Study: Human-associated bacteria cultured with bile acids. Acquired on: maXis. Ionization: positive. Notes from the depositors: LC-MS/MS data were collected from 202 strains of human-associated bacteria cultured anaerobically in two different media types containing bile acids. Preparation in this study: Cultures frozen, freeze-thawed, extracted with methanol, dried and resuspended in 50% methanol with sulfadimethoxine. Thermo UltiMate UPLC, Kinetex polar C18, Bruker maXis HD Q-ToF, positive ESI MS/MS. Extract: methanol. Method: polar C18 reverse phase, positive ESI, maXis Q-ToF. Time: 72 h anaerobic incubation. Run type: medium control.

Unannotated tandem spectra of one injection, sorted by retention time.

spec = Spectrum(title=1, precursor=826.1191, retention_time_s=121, m_z=[623.030, 622.028, 540.006, 205.097, 189.073, 188.071, 146.060], int=[15.1, 100.0, 2.8, 11.5, 4.1, 40.1, 2.3])

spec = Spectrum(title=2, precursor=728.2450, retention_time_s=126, m_z=[699.326, 680.257, 679.756, 679.266, 606.720, 557.237, 444.240, 375.117, 374.100, 277.099, 263.104, 262.104, 245.061, 201.123, 188.069, 147.077, 146.026, 84.043], int=[25.4, 31.7, 40.8, 46.6, 36.9, 23.0, 25.9, 30.4, 33.0, 27.0, 36.4, 100.0, 39.0, 25.7, 32.5, 29.1, 33.0, 23.8])

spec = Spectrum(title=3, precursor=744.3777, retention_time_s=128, m_z=[744.384, 727.375, 726.375, 691.344, 690.340, 672.331, 661.333, 660.345, 649.254, 476.217, 458.199, 446.199, 430.208, 324.198, 237.123, 215.138, 179.120, 129.104], int=[49.5, 12.9, 19.5, 30.4, 100.0, 47.8, 22.5, 58.9, 12.7, 29.8, 11.5, 32.3, 15.1, 11.2, 17.1, 36.3, 14.5, 13.7])

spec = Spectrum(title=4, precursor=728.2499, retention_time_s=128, m_z=[728.254, 699.339, 679.764, 679.273, 670.250, 630.763, 630.278, 606.725, 444.243, 416.254, 391.148, 331.156, 263.108, 262.104, 244.093, 216.137, 147.076, 130.053], int=[21.4, 16.1, 19.8, 34.7, 13.0, 18.0, 22.4, 20.5, 35.4, 13.3, 14.1, 33.2, 17.4, 100.0, 19.0, 17.0, 87.6, 23.2])

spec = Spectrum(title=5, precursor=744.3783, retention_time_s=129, m_z=[744.385, 691.358, 690.351, 672.336, 661.347, 660.331, 649.751, 582.313, 477.206, 476.213, 458.198, 447.209, 446.199, 430.211, 324.187, 237.131, 129.103, 110.060], int=[42.1, 48.9, 100.0, 30.3, 30.1, 59.4, 22.5, 22.3, 38.9, 76.6, 42.7, 24.8, 65.0, 30.7, 20.6, 33.5, 25.3, 23.8])

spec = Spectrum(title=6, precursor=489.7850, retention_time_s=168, m_z=[453.246, 425.251, 341.164, 340.160, 327.210, 326.209, 312.164, 245.128, 243.109, 230.156, 229.154, 226.118, 201.123, 183.149, 173.128, 136.077, 120.082, 86.097], int=[24.1, 14.7, 8.0, 46.1, 7.6, 43.3, 6.4, 27.5, 7.7, 12.8, 100.0, 36.3, 11.9, 5.9, 51.6, 7.2, 9.3, 24.5])

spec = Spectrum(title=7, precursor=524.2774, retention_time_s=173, m_z=[509.243, 508.240, 480.260, 426.710, 426.213, 425.711, 425.210, 395.154, 377.182, 376.683, 358.217, 245.113, 217.133, 199.145, 172.153, 171.148, 126.055, 120.081], int=[3.5, 11.2, 6.2, 4.1, 10.1, 49.6, 100.0, 6.3, 17.7, 34.4, 3.1, 7.7, 4.8, 18.4, 10.7, 52.7, 4.2, 4.5])

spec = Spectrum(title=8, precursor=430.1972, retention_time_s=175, m_z=[430.199, 407.193, 381.672, 381.164, 380.664, 363.155, 330.140, 316.140, 310.158, 305.126, 287.164, 270.130, 245.133, 229.153, 205.095, 188.072, 185.163, 86.098], int=[61.3, 10.9, 8.7, 38.8, 100.0, 9.8, 12.5, 13.4, 39.6, 7.0, 7.2, 13.1, 7.6, 7.1, 7.7, 14.0, 7.3, 27.4])

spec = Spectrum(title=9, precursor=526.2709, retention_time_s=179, m_z=[400.201, 399.201, 389.172, 383.231, 371.160, 361.176, 353.147, 343.165, 341.151, 315.168, 313.154, 286.176, 245.128, 230.158, 229.154, 217.132, 183.149, 155.082], int=[7.4, 28.4, 9.5, 9.3, 18.7, 15.3, 7.8, 27.3, 24.1, 7.3, 11.3, 12.1, 23.3, 11.7, 100.0, 8.3, 8.9, 16.9])

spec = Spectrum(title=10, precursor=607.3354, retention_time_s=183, m_z=[594.327, 365.217, 338.230, 337.223, 252.134, 231.114, 230.113, 217.135, 214.164, 213.159, 213.088, 211.145, 185.166, 183.147, 155.081, 136.075, 120.082, 86.099], int=[9.0, 16.4, 7.2, 28.0, 10.1, 8.5, 100.0, 8.6, 4.7, 12.9, 13.3, 8.5, 10.9, 6.7, 5.1, 19.3, 10.4, 14.6])

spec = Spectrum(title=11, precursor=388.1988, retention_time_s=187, m_z=[384.665, 375.659, 369.671, 369.180, 368.667, 361.664, 360.672, 346.674, 332.183, 312.151, 311.140, 297.145, 282.078, 195.113, 177.102, 171.148, 120.079, 84.044], int=[17.7, 26.9, 24.2, 20.0, 67.9, 32.7, 14.1, 36.4, 16.7, 14.1, 21.0, 28.0, 14.3, 14.0, 18.1, 100.0, 18.4, 16.4])

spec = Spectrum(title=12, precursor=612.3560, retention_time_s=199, m_z=[584.328, 583.321, 555.334, 472.290, 455.265, 344.183, 342.181, 326.173, 245.116, 229.116, 228.106, 227.102, 199.143, 199.108, 197.128, 189.087, 171.149, 102.054], int=[16.0, 35.2, 17.3, 17.1, 23.6, 56.7, 22.8, 13.3, 16.3, 13.3, 12.4, 49.8, 100.0, 39.3, 10.8, 11.8, 57.9, 11.3])

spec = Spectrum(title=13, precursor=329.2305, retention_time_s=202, m_z=[329.231, 306.066, 299.068, 272.233, 262.984, 258.110, 244.110, 234.939, 226.060, 211.145, 201.956, 185.167, 184.130, 178.118, 156.077, 156.011, 150.058, 130.045], int=[100.0, 10.5, 8.9, 8.7, 10.5, 8.9, 8.9, 8.9, 8.7, 9.7, 9.4, 8.9, 10.5, 8.7, 16.8, 9.9, 11.7, 8.4])

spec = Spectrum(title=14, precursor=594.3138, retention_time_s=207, m_z=[584.322, 583.329, 455.260, 425.235, 393.223, 343.193, 342.174, 341.054, 317.214, 310.672, 260.985, 246.119, 245.113, 209.094, 141.101, 102.053, 101.069, 86.099], int=[11.8, 34.5, 38.7, 10.5, 10.9, 19.7, 32.4, 10.9, 9.7, 11.5, 11.6, 21.6, 100.0, 21.4, 11.1, 18.5, 11.6, 12.8])

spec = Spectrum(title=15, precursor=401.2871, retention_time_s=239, m_z=[401.287, 369.251, 359.844, 295.975, 272.973, 269.940, 251.951, 240.874, 233.118, 212.936, 207.025, 199.151, 186.968, 183.143, 173.081, 164.931, 116.959, 115.959], int=[100.0, 6.2, 4.7, 5.1, 5.0, 7.6, 6.9, 3.9, 5.2, 5.4, 4.6, 4.0, 4.3, 3.8, 4.9, 4.9, 4.0, 11.6])

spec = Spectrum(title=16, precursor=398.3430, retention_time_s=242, m_z=[398.344, 383.319, 381.302, 372.958, 337.203, 309.166, 264.192, 217.112, 204.068, 152.981, 140.069, 139.087, 138.084, 128.954, 120.078, 111.054, 86.000, 84.961], int=[100.0, 4.8, 5.2, 3.9, 5.8, 4.2, 4.3, 4.5, 5.1, 6.1, 4.0, 4.5, 3.9, 4.5, 4.1, 4.5, 5.2, 4.8])

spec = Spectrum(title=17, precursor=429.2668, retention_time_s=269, m_z=[429.266, 427.242, 408.261, 370.826, 322.867, 310.900, 286.947, 267.116, 260.936, 199.073, 197.076, 177.013, 158.906, 128.955, 111.117, 103.053, 90.977, 86.062], int=[100.0, 13.9, 8.8, 7.1, 8.1, 7.5, 9.2, 9.4, 6.9, 6.8, 7.7, 11.3, 7.1, 7.5, 10.3, 7.1, 7.9, 9.4])

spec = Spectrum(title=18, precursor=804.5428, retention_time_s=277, m_z=[804.546, 713.903, 658.302, 633.276, 630.956, 578.773, 560.828, 554.827, 513.809, 500.896, 485.724, 414.502, 276.986, 273.141, 226.120, 187.109, 173.136, 120.082], int=[100.0, 13.7, 12.2, 11.7, 11.7, 12.2, 12.4, 12.7, 12.0, 11.7, 11.2, 11.0, 11.2, 11.7, 15.1, 14.9, 13.2, 13.7])

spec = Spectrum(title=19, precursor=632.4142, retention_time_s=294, m_z=[483.259, 466.262, 465.253, 448.247, 447.244, 432.278, 431.278, 428.271, 419.260, 374.274, 373.274, 357.268, 356.267, 355.264, 337.253, 245.152, 227.183, 199.146], int=[5.0, 4.5, 23.1, 4.7, 11.3, 6.4, 26.9, 2.5, 4.3, 4.0, 18.5, 5.5, 21.7, 100.0, 2.2, 4.5, 2.4, 2.7])

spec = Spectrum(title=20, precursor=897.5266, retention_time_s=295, m_z=[862.562, 861.560, 861.540, 856.545, 855.533, 663.392, 492.244, 491.234, 490.238, 489.235, 465.259, 454.270, 453.260, 431.276, 356.264, 355.268, 80.948], int=[3.5, 2.3, 2.4, 2.3, 2.8, 2.6, 6.6, 33.1, 17.1, 100.0, 2.6, 3.8, 13.0, 14.2, 3.1, 2.0, 9.2])

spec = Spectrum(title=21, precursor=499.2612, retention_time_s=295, m_z=[471.266, 465.247, 456.805, 455.258, 454.263, 453.261, 451.222, 447.241, 436.253, 435.245, 427.190, 407.159, 356.265, 356.211, 327.056, 226.159, 200.025, 81.068], int=[10.8, 2.9, 2.9, 2.7, 31.1, 100.0, 3.5, 3.3, 2.9, 5.4, 5.6, 3.7, 5.0, 3.0, 2.7, 2.8, 2.9, 2.7])

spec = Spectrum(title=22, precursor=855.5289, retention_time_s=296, m_z=[855.530, 753.130, 660.921, 483.265, 467.253, 466.258, 465.250, 453.256, 448.249, 447.253, 431.282, 358.191, 322.229, 276.156, 255.214, 247.129, 130.112, 86.095], int=[100.0, 4.9, 5.6, 11.7, 8.2, 8.9, 78.0, 4.9, 6.9, 33.9, 17.2, 5.3, 5.1, 5.6, 5.2, 5.4, 5.3, 9.5])

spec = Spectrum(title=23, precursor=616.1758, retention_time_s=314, m_z=[616.183, 558.168, 558.010, 557.164, 540.003, 532.005, 495.001, 480.928, 477.985, 468.915, 413.977, 398.838, 331.955, 294.932, 269.928, 165.923, 133.967, 128.949], int=[100.0, 15.9, 16.3, 37.8, 54.9, 19.1, 15.4, 21.9, 17.5, 19.9, 17.5, 17.5, 20.7, 15.9, 19.1, 17.1, 16.7, 19.9])

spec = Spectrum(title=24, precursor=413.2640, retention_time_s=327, m_z=[413.269, 411.244, 357.269, 349.956, 330.826, 290.926, 272.926, 252.100, 250.948, 217.068, 208.052, 194.996, 135.077, 119.089, 80.948], int=[100.0, 8.4, 14.2, 7.6, 10.4, 8.1, 7.6, 7.4, 8.4, 8.6, 7.6, 7.6, 13.0, 10.7, 10.9])

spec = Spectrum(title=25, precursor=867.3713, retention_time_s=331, m_z=[468.945, 456.169, 455.167, 454.170, 453.166, 437.197, 230.112], int=[2.1, 3.0, 20.4, 35.5, 100.0, 7.2, 2.2])

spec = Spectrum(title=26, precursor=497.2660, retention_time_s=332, m_z=[453.091, 439.194, 438.201, 437.195, 407.848, 323.032, 320.893, 316.988, 256.156, 251.064, 246.897, 239.123, 228.900, 223.061, 143.002, 125.993, 124.993, 83.061], int=[5.0, 8.8, 32.7, 100.0, 6.6, 4.9, 4.8, 5.1, 4.7, 10.2, 4.9, 8.1, 7.6, 5.9, 8.4, 4.7, 11.2, 26.4])

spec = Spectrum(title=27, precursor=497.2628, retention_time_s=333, m_z=[439.202, 438.193, 437.194, 344.904, 330.866, 295.081, 294.999, 259.064, 253.030, 251.054, 245.156, 190.920, 175.038, 158.958, 135.083, 128.954, 98.977, 83.061], int=[12.8, 24.5, 100.0, 7.5, 8.8, 9.0, 6.4, 8.8, 9.3, 7.3, 7.0, 6.8, 8.2, 6.4, 8.8, 10.3, 8.6, 70.3])

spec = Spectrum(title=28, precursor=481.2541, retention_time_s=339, m_z=[467.979, 454.262, 453.259, 436.252, 435.249, 417.998, 392.868, 355.759, 343.961, 314.921, 236.989, 225.112, 210.882, 191.109, 183.062, 136.920, 128.952, 123.078], int=[7.9, 10.0, 8.7, 34.9, 100.0, 11.3, 15.1, 9.0, 11.0, 8.7, 10.0, 13.8, 15.4, 12.8, 11.8, 9.0, 9.5, 10.3])

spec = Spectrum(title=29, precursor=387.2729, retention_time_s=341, m_z=[387.271, 338.214, 279.901, 274.927, 268.939, 253.202, 230.120, 214.918, 209.872, 208.878, 197.010, 188.869, 184.908, 176.080, 175.030, 109.097, 86.097, 80.948], int=[100.0, 12.2, 7.3, 8.0, 10.2, 8.9, 8.7, 6.2, 9.4, 7.1, 6.7, 10.7, 6.5, 10.7, 10.9, 9.6, 8.7, 5.3])

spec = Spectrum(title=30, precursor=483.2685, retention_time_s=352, m_z=[478.277, 439.266, 438.265, 437.267, 370.143, 342.987, 307.054, 275.065, 265.040, 261.113, 244.917, 207.066, 205.119, 197.121, 164.920, 148.032, 141.072, 128.952], int=[7.2, 8.3, 40.0, 100.0, 10.8, 11.1, 7.0, 6.2, 8.8, 8.2, 6.5, 6.5, 7.8, 8.2, 9.6, 7.8, 7.5, 6.2])

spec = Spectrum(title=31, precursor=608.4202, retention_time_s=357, m_z=[468.266, 467.270, 450.259, 449.258, 432.253, 431.249, 412.776, 412.272, 385.760, 359.286, 358.283, 357.279, 339.265, 261.187, 215.179, 181.126, 175.149, 135.116], int=[3.2, 15.4, 7.4, 21.3, 5.3, 18.7, 4.0, 3.4, 2.6, 4.3, 26.6, 100.0, 3.6, 3.7, 4.0, 2.5, 3.1, 3.5])

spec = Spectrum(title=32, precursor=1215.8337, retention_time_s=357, m_z=[830.558, 829.558, 828.537, 827.531, 826.541, 825.547, 824.544, 823.539, 627.893, 438.264, 437.263, 431.263], int=[9.7, 43.3, 2.5, 3.7, 2.7, 14.7, 48.8, 100.0, 2.1, 2.9, 23.6, 5.2])

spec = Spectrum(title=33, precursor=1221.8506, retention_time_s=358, m_z=[832.557, 831.564, 830.561, 829.555, 827.534, 825.543, 824.543, 823.538, 636.373, 438.263, 437.264, 435.237], int=[4.4, 16.1, 40.7, 100.0, 10.4, 9.4, 11.1, 5.8, 2.4, 14.5, 50.2, 3.3])

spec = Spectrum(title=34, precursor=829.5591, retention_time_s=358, m_z=[829.553, 825.548, 633.907, 456.288, 455.273, 438.269, 438.200, 437.262, 437.193, 436.253, 435.290, 416.279, 415.280, 357.275, 248.089, 185.074, 184.071, 182.204], int=[20.2, 7.0, 3.7, 2.7, 4.2, 29.2, 16.4, 100.0, 51.8, 3.1, 3.5, 3.1, 14.3, 4.7, 2.6, 5.7, 13.2, 2.6])

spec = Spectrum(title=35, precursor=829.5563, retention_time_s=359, m_z=[829.557, 579.507, 456.274, 455.271, 449.266, 439.269, 439.202, 438.271, 438.195, 437.263, 437.191, 435.244, 416.279, 415.283, 373.196, 357.283, 184.073, 157.894], int=[8.1, 2.2, 2.5, 3.6, 2.8, 4.2, 3.9, 31.1, 3.2, 100.0, 12.4, 3.5, 5.7, 10.4, 2.2, 5.3, 29.3, 2.4])

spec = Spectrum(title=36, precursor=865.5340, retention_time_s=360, m_z=[757.250, 738.438, 579.556, 566.266, 476.241, 475.239, 474.842, 474.242, 473.242, 438.271, 437.266, 393.431, 344.192, 323.104, 281.130, 235.069, 82.945, 80.949], int=[4.3, 5.6, 4.6, 4.0, 14.4, 41.8, 4.3, 29.8, 100.0, 14.7, 25.6, 5.4, 3.5, 3.7, 4.4, 4.2, 17.6, 10.4])

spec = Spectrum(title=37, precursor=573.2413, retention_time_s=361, m_z=[532.168, 530.205, 506.201, 505.241, 489.214, 477.161, 476.771, 470.163, 465.101, 456.273, 438.263, 438.213, 437.264, 415.279, 353.206, 285.071, 234.047, 181.073], int=[11.3, 8.2, 10.3, 19.3, 10.6, 13.1, 9.4, 10.8, 9.9, 10.8, 47.7, 15.7, 100.0, 10.3, 8.7, 10.1, 8.7, 7.7])

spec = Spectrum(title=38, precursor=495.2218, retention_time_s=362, m_z=[495.222, 451.098, 438.264, 437.515, 437.262, 437.176, 400.090, 396.255, 316.070, 298.782, 297.217, 288.921, 194.119, 188.027, 184.068, 158.965, 155.990, 93.069], int=[11.4, 6.3, 19.5, 4.8, 100.0, 11.4, 5.0, 5.0, 5.3, 4.8, 9.2, 6.3, 6.0, 4.7, 8.9, 4.2, 7.8, 5.6])

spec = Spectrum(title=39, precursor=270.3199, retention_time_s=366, m_z=[255.114, 231.114, 215.046, 202.876, 187.226, 186.223, 184.206, 183.077, 158.188, 149.128, 116.017, 110.067, 102.129, 95.087, 81.073], int=[62.9, 64.5, 67.7, 35.5, 51.6, 98.4, 85.5, 66.1, 53.2, 61.3, 93.5, 66.1, 79.0, 58.1, 100.0])

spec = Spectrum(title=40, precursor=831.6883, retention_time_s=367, m_z=[831.700, 829.031, 749.225, 647.515, 643.053, 540.956, 520.267, 508.204, 502.902, 498.955, 368.929, 356.917, 226.953, 186.081, 184.128, 184.074, 124.999, 86.096], int=[7.1, 11.1, 6.4, 6.7, 6.3, 8.3, 7.7, 8.4, 7.1, 6.4, 6.1, 8.3, 8.3, 6.7, 6.1, 100.0, 13.5, 9.4])

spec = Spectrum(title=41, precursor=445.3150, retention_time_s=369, m_z=[445.314, 443.414, 439.854, 424.308, 378.249, 336.146, 253.876, 252.885, 207.027, 190.884, 184.886, 182.999, 158.966, 138.054, 135.001, 128.952, 90.977, 88.077], int=[100.0, 4.5, 3.3, 6.0, 5.9, 4.8, 4.5, 4.7, 7.4, 5.4, 5.3, 5.3, 8.3, 8.3, 6.8, 9.5, 4.5, 7.4])

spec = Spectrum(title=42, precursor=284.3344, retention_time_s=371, m_z=[238.037, 217.089, 215.065, 176.892, 174.896, 160.990, 92.059, 82.951], int=[100.0, 63.1, 65.8, 52.6, 34.2, 34.2, 46.0, 44.7])

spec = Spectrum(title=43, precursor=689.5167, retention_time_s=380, m_z=[689.515, 687.490, 579.020, 567.025, 551.232, 548.200, 489.801, 430.915, 416.961, 348.985, 346.913, 319.233, 300.885, 284.841, 283.034, 243.174, 200.957, 158.963], int=[100.0, 9.7, 6.1, 7.3, 8.7, 6.1, 7.7, 7.7, 6.7, 6.5, 7.5, 8.4, 6.3, 7.0, 7.8, 6.8, 5.6, 7.3])

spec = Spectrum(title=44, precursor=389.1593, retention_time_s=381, m_z=[353.952, 325.062, 324.080, 323.076, 306.070, 305.068, 289.051, 287.060, 270.044, 248.044, 247.044, 231.021, 229.033, 211.028, 184.886, 184.072, 139.026, 91.055], int=[11.3, 11.1, 21.6, 46.6, 20.6, 27.9, 21.2, 19.1, 13.7, 13.0, 100.0, 11.1, 39.9, 39.5, 10.7, 13.0, 10.3, 20.6])

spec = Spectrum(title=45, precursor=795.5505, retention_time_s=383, m_z=[795.544, 521.248, 513.959, 482.840, 479.216, 477.094, 442.832, 329.223, 263.085, 254.901, 242.946, 226.950, 216.926, 195.003, 184.070, 179.167, 158.964, 108.988], int=[100.0, 11.7, 14.1, 14.1, 12.0, 12.2, 15.8, 11.0, 11.0, 11.5, 13.2, 21.8, 11.5, 12.2, 18.2, 14.9, 15.1, 11.0])

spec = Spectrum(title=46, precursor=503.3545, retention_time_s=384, m_z=[503.355, 437.189, 414.852, 374.668, 330.282, 293.172, 287.088, 284.813, 234.058, 184.886, 128.956, 123.039, 121.030, 113.054], int=[100.0, 3.7, 4.0, 4.5, 3.1, 2.4, 3.2, 3.1, 5.5, 15.3, 3.7, 4.4, 4.5, 4.1])

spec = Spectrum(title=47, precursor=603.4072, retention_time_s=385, m_z=[603.405, 601.279, 585.252, 532.998, 405.207, 360.321, 352.836, 343.136, 289.157, 288.973, 265.220, 264.929, 263.200, 227.948, 181.119, 143.078, 135.001, 90.978], int=[100.0, 7.8, 10.9, 6.8, 5.3, 6.9, 5.5, 7.8, 6.0, 6.8, 7.3, 6.2, 8.4, 7.5, 7.3, 5.9, 9.3, 13.5])

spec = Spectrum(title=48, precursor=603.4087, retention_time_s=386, m_z=[603.409, 598.973, 562.379, 382.821, 360.329, 354.832, 346.976, 322.250, 302.180, 271.172, 264.155, 252.119, 235.020, 226.948, 225.097, 200.950, 191.065, 128.953], int=[100.0, 6.4, 7.4, 10.5, 19.6, 14.1, 6.0, 11.5, 10.7, 7.6, 9.8, 6.0, 7.6, 6.7, 6.7, 16.9, 9.8, 7.6])

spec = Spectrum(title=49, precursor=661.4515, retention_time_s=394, m_z=[661.449, 558.164, 478.203, 472.800, 362.149, 321.141, 320.856, 290.842, 266.995, 253.878, 252.877, 231.174, 213.112, 184.892, 170.964, 144.926, 133.088, 122.957], int=[100.0, 10.2, 10.9, 10.0, 9.7, 8.4, 13.7, 8.1, 9.1, 13.0, 27.1, 10.0, 7.9, 16.0, 8.8, 11.1, 11.4, 16.7])

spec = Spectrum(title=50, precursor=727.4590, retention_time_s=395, m_z=[727.465, 725.576, 725.457, 541.830, 505.883, 489.149, 483.362, 388.851, 367.224, 336.921, 331.169, 320.860, 310.923, 237.013, 226.952, 158.965, 133.085, 90.975], int=[100.0, 5.5, 5.8, 5.7, 5.7, 5.7, 5.8, 10.8, 5.4, 6.0, 6.9, 7.6, 5.7, 7.8, 10.5, 13.0, 5.5, 6.9])

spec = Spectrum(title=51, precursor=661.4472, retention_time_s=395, m_z=[661.446, 491.165, 479.194, 416.879, 374.900, 326.896, 266.935, 253.895, 226.951, 217.999, 217.128, 200.952, 184.886, 175.155, 173.026, 133.088, 120.985, 89.060], int=[100.0, 10.6, 12.8, 11.3, 9.1, 10.6, 12.1, 11.1, 9.3, 12.8, 9.3, 30.0, 9.8, 9.1, 10.8, 13.6, 9.8, 10.1])

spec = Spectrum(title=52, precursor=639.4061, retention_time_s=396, m_z=[639.409, 624.965, 618.504, 482.755, 474.266, 391.190, 375.256, 375.207, 314.862, 301.170, 258.192, 217.073, 200.954, 200.093, 199.092, 197.044, 156.983, 121.035], int=[100.0, 3.0, 3.5, 2.9, 3.5, 2.7, 2.9, 2.8, 3.3, 2.7, 2.7, 2.9, 6.8, 2.7, 3.2, 2.9, 3.0, 4.9])

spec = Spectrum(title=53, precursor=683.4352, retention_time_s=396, m_z=[683.436, 655.284, 583.448, 571.267, 523.757, 500.139, 410.860, 404.916, 366.805, 348.851, 328.819, 297.082, 266.997, 252.879, 200.950, 191.028, 174.999, 162.999], int=[100.0, 4.2, 4.2, 4.3, 4.9, 6.4, 3.7, 5.2, 3.7, 4.2, 4.0, 5.2, 4.0, 6.1, 9.6, 4.3, 5.8, 4.5])

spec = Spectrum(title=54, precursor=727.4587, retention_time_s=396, m_z=[727.465, 663.023, 642.353, 477.211, 441.196, 411.890, 408.796, 388.855, 355.862, 352.802, 320.875, 294.865, 264.928, 250.950, 184.070, 174.953, 138.058, 137.130], int=[100.0, 10.5, 8.9, 8.9, 10.1, 7.6, 8.7, 25.9, 8.9, 11.1, 9.6, 10.0, 14.7, 7.8, 11.6, 8.5, 8.7, 8.5])

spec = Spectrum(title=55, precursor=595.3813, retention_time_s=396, m_z=[595.380, 593.378, 575.367, 539.029, 329.169, 326.895, 320.855, 268.137, 260.960, 252.871, 235.209, 217.082, 213.061, 200.953, 184.890, 158.961, 111.040, 90.982], int=[100.0, 3.5, 5.8, 3.6, 3.7, 4.9, 5.1, 3.8, 3.9, 9.0, 3.6, 3.1, 3.6, 4.2, 11.8, 3.4, 4.1, 5.4])

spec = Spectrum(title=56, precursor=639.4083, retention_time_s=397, m_z=[639.405, 635.926, 541.307, 460.370, 404.985, 364.875, 346.784, 310.828, 249.098, 248.940, 244.878, 200.951, 190.123, 184.886, 183.076, 158.965, 147.082, 135.085], int=[100.0, 6.0, 4.9, 4.9, 5.4, 5.4, 10.3, 5.4, 5.2, 5.8, 6.9, 22.1, 4.9, 6.9, 5.7, 8.8, 4.8, 5.7])

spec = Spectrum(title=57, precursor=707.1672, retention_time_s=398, m_z=[707.168, 704.760, 691.261, 668.979, 546.771, 395.317, 374.897, 346.805, 329.024, 299.084, 268.261, 226.961, 200.950, 186.889, 185.086, 184.074, 183.064, 174.946], int=[100.0, 5.4, 5.2, 5.8, 5.2, 5.8, 5.1, 7.2, 5.6, 5.8, 5.7, 5.2, 8.8, 5.5, 8.0, 24.9, 5.0, 5.2])

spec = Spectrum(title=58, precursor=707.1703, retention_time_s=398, m_z=[707.171, 691.378, 604.831, 437.991, 431.855, 431.084, 399.221, 371.107, 342.015, 334.161, 320.945, 309.128, 226.950, 224.075, 203.032, 184.888, 184.874, 184.074], int=[100.0, 3.9, 5.9, 4.2, 4.2, 3.9, 3.9, 4.7, 4.7, 4.1, 5.1, 4.4, 9.8, 6.4, 4.2, 6.1, 3.9, 7.3])

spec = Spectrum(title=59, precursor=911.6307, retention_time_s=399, m_z=[911.631, 840.650, 839.655, 781.613, 780.593, 778.969, 657.611, 657.382, 656.598, 599.139, 567.128, 467.213, 305.980, 283.032, 226.948, 205.201, 200.952, 158.965], int=[100.0, 12.4, 17.7, 21.8, 15.9, 11.1, 10.9, 10.5, 12.9, 12.5, 10.5, 11.3, 26.0, 10.7, 26.0, 10.0, 9.6, 12.2])

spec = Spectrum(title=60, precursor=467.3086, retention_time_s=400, m_z=[467.310, 465.248, 411.088, 387.225, 349.202, 343.230, 329.208, 294.249, 251.134, 250.878, 223.063, 199.986, 185.890, 184.884, 167.066, 142.970, 128.949, 90.978], int=[100.0, 12.7, 5.5, 6.8, 5.7, 15.1, 7.5, 6.8, 6.0, 6.7, 5.5, 5.4, 10.6, 13.4, 5.4, 7.0, 17.3, 9.0])

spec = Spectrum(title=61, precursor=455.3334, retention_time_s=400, m_z=[455.336, 453.432, 453.253, 430.496, 418.970, 399.221, 313.198, 252.875, 250.181, 239.247, 237.027, 200.950, 184.886, 180.925, 117.092, 105.074, 85.028, 83.063], int=[100.0, 0.9, 1.4, 1.7, 1.4, 1.4, 1.7, 3.4, 1.3, 1.0, 1.5, 1.3, 5.9, 1.0, 1.3, 2.5, 1.2, 1.3])

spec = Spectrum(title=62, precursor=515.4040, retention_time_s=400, m_z=[512.524, 512.501, 455.341, 414.260, 379.178, 377.253, 319.220, 310.838, 287.150, 273.146, 256.272, 243.026, 206.904, 184.887, 128.952, 120.086, 84.063, 83.061], int=[5.8, 5.5, 7.0, 7.1, 8.3, 9.8, 5.1, 6.9, 5.2, 5.5, 5.3, 5.0, 5.1, 8.4, 6.0, 5.7, 5.2, 100.0])

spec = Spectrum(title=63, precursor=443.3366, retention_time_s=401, m_z=[443.339, 441.318, 374.024, 359.035, 297.266, 243.050, 184.886, 181.121, 128.949], int=[100.0, 7.8, 7.3, 9.2, 11.4, 8.1, 25.6, 11.8, 7.6])

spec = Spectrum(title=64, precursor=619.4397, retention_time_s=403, m_z=[619.440, 616.168, 559.020, 558.018, 541.007, 540.009, 477.985, 475.993, 457.984, 455.981, 415.974, 413.971, 393.971, 331.952, 329.958, 289.948, 274.932, 125.991], int=[85.4, 6.4, 7.9, 22.2, 14.5, 100.0, 22.5, 16.2, 12.5, 10.5, 10.4, 12.9, 28.0, 7.9, 8.9, 6.4, 6.5, 5.9])

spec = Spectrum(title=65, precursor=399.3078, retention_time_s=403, m_z=[399.307, 395.842, 353.176, 343.226, 264.271, 215.137, 214.947, 184.887, 184.075, 152.157, 147.001, 128.956, 124.998, 86.098, 81.071], int=[100.0, 2.7, 4.3, 2.6, 3.3, 3.5, 8.3, 2.5, 10.4, 3.0, 3.6, 4.7, 4.2, 6.5, 3.6])

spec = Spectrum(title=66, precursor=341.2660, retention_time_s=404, m_z=[341.265, 322.314, 271.144, 234.232, 198.221, 195.086, 160.121, 142.122, 136.118, 135.114, 128.109, 120.964, 115.095, 95.082, 88.075, 84.088, 80.053], int=[100.0, 7.4, 8.2, 6.8, 7.3, 4.8, 7.4, 5.3, 5.3, 6.4, 25.0, 5.9, 13.3, 5.8, 7.9, 6.1, 6.8])

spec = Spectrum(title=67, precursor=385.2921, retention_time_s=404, m_z=[385.289, 383.282, 383.240, 383.127, 362.931, 343.126, 330.281, 309.128, 264.266, 261.006, 184.892, 184.074, 182.949, 168.052, 147.076, 128.948, 120.964], int=[100.0, 8.0, 4.4, 3.9, 8.5, 5.2, 6.4, 5.7, 11.4, 8.4, 19.8, 20.8, 5.9, 5.5, 7.4, 4.5, 4.2])

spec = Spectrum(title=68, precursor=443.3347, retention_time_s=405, m_z=[443.336, 441.288, 378.253, 376.312, 373.266, 308.137, 304.973, 293.140, 255.063, 251.176, 239.145, 206.012, 184.888, 175.132, 170.965, 158.964, 133.051, 128.954], int=[100.0, 5.4, 6.1, 3.1, 3.1, 3.9, 3.3, 4.8, 3.2, 3.4, 3.5, 4.3, 12.4, 4.5, 2.5, 4.2, 3.5, 6.8])

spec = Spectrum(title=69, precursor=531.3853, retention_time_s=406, m_z=[531.387, 529.014, 503.321, 436.032, 424.238, 393.305, 371.236, 355.179, 349.788, 348.789, 329.993, 322.958, 285.852, 226.876, 200.953, 190.919, 185.888, 90.975], int=[100.0, 8.0, 6.9, 5.4, 7.9, 7.7, 5.0, 6.0, 4.6, 6.6, 5.0, 6.3, 7.7, 8.3, 7.9, 5.2, 4.9, 18.6])

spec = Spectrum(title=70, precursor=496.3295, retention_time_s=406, m_z=[496.331, 493.971, 493.390, 437.267, 414.977, 405.178, 337.235, 308.148, 283.269, 248.938, 226.953, 212.232, 199.148, 186.888, 164.081, 158.963, 90.978, 83.062], int=[100.0, 3.8, 3.8, 5.4, 4.1, 4.3, 4.3, 3.8, 5.2, 5.3, 43.3, 4.3, 4.9, 7.5, 3.6, 31.4, 22.5, 6.2])

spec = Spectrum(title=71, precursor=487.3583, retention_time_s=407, m_z=[487.360, 484.388, 431.307, 415.169, 394.439, 390.246, 319.189, 311.177, 284.821, 226.951, 226.877, 189.011, 158.966, 137.117, 115.076, 90.974, 86.099, 79.058], int=[100.0, 3.9, 4.1, 2.8, 5.7, 4.2, 2.9, 3.1, 6.7, 6.9, 4.5, 4.2, 2.9, 3.9, 3.6, 3.4, 4.3, 4.7])

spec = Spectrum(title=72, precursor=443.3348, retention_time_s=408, m_z=[443.333, 440.346, 397.288, 378.251, 345.117, 342.993, 328.064, 304.969, 286.798, 224.873, 206.893, 205.048, 201.082, 191.031, 190.107, 184.891, 155.040, 128.956], int=[100.0, 4.8, 4.3, 4.7, 4.0, 5.1, 5.4, 4.1, 4.3, 6.7, 4.4, 4.3, 4.9, 4.7, 4.0, 15.9, 6.3, 5.1])

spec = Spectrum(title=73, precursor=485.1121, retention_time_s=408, m_z=[485.108, 438.278, 437.259, 419.227, 346.783, 284.263, 283.264, 272.122, 249.079, 226.957, 224.884, 216.925, 214.007, 195.118, 162.092, 120.958, 105.072, 90.978], int=[100.0, 20.7, 28.8, 21.2, 21.2, 20.1, 19.6, 19.0, 22.8, 25.5, 21.7, 26.1, 23.4, 21.7, 20.1, 18.5, 28.8, 26.1])

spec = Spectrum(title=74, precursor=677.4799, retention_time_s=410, m_z=[677.479, 675.443, 603.405, 474.749, 401.228, 336.989, 336.931, 332.290, 311.009, 292.066, 272.965, 268.953, 200.953, 184.887, 158.963, 135.004, 132.988, 92.983], int=[100.0, 8.9, 5.2, 5.2, 5.6, 5.1, 18.0, 7.2, 5.2, 5.4, 7.2, 5.2, 91.7, 5.5, 10.8, 6.0, 5.2, 5.6])
